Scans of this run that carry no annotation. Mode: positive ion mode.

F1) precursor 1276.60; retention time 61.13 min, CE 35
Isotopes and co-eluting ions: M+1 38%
769.8993 (7), 1040.9880 (33), 1072.6235 (12), 1095.3835 (16), 1225.2809 (34), 1238.0369 (100), 1244.3046 (11), 1257.4897 (33)

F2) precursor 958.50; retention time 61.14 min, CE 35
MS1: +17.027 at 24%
329.0775 (25), 485.5070 (100), 585.9031 (39), 590.0037 (51), 614.5490 (68), 734.8737 (62), 794.3679 (18), 839.7746 (22), 872.5428 (94), 899.3958 (30), 900.0118 (20), 904.0988 (25)

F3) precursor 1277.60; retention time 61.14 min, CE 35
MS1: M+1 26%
1202.0537 (19), 1257.2228 (100)

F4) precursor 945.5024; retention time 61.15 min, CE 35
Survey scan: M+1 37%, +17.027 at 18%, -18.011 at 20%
442.2778 (100), 582.4896 (65), 769.9304 (93), 778.9263 (85), 827.2706 (34)

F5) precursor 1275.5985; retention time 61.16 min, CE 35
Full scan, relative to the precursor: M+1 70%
1148.1987 (100)

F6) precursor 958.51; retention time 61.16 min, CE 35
425.1993 (14), 584.6499 (24), 632.1655 (13), 671.5325 (18), 699.6332 (16), 779.8037 (32), 812.3337 (42), 839.5499 (60), 899.6071 (100), 905.3973 (15), 913.7607 (22), 922.7150 (30), 924.8859 (16), 940.2559 (15)

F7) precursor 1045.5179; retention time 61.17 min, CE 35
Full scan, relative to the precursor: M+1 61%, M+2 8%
581.5048 (15), 627.4879 (41), 652.6217 (12), 657.4501 (13), 713.7145 (32), 738.2664 (51), 814.4104 (16), 947.5167 (100), 965.3239 (21), 973.5144 (22)

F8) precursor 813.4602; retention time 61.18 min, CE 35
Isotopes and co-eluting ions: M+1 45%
400.1420 (13), 440.3672 (21), 457.3550 (40), 458.4194 (85), 459.3383 (25), 580.9636 (12), 599.5306 (17), 606.6671 (12), 615.2843 (12), 616.3013 (100), 617.3342 (47), 635.0974 (18), 668.0166 (34), 779.1583 (21)

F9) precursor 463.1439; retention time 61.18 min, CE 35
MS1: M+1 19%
168.8164 (100), 175.1060 (12), 228.9883 (63), 270.1885 (5), 288.3279 (5), 288.9721 (90), 356.3606 (5), 401.4253 (6), 416.2270 (7), 443.7538 (6), 445.2195 (16), 446.3057 (10), 449.4825 (15), 453.8301 (8)

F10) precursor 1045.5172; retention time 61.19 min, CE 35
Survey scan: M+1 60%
540.3652 (6), 581.2500 (20), 630.1395 (5), 703.0654 (5), 796.5592 (34), 840.3292 (14), 844.4816 (26), 974.2700 (100), 979.8369 (17), 1026.8076 (8)

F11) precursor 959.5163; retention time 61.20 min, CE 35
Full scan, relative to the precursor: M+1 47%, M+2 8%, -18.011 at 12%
443.6560 (8), 485.0717 (100), 503.5752 (70), 509.5538 (9), 633.2567 (49), 635.0130 (27), 671.8185 (5), 686.2927 (60), 770.8804 (22), 813.2490 (54), 899.7818 (12)

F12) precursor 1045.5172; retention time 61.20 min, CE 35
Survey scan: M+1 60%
441.1033 (100), 550.1392 (57), 733.6386 (91), 740.4366 (37), 758.9079 (29), 948.6122 (26), 1002.7728 (60), 1033.4484 (68)

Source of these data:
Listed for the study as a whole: food metagenome, blank sample
Instrument: LTQ-FT (Thermo Fisher Scientific)
Run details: organism: food metagenome; food: Pork hum
Dataset: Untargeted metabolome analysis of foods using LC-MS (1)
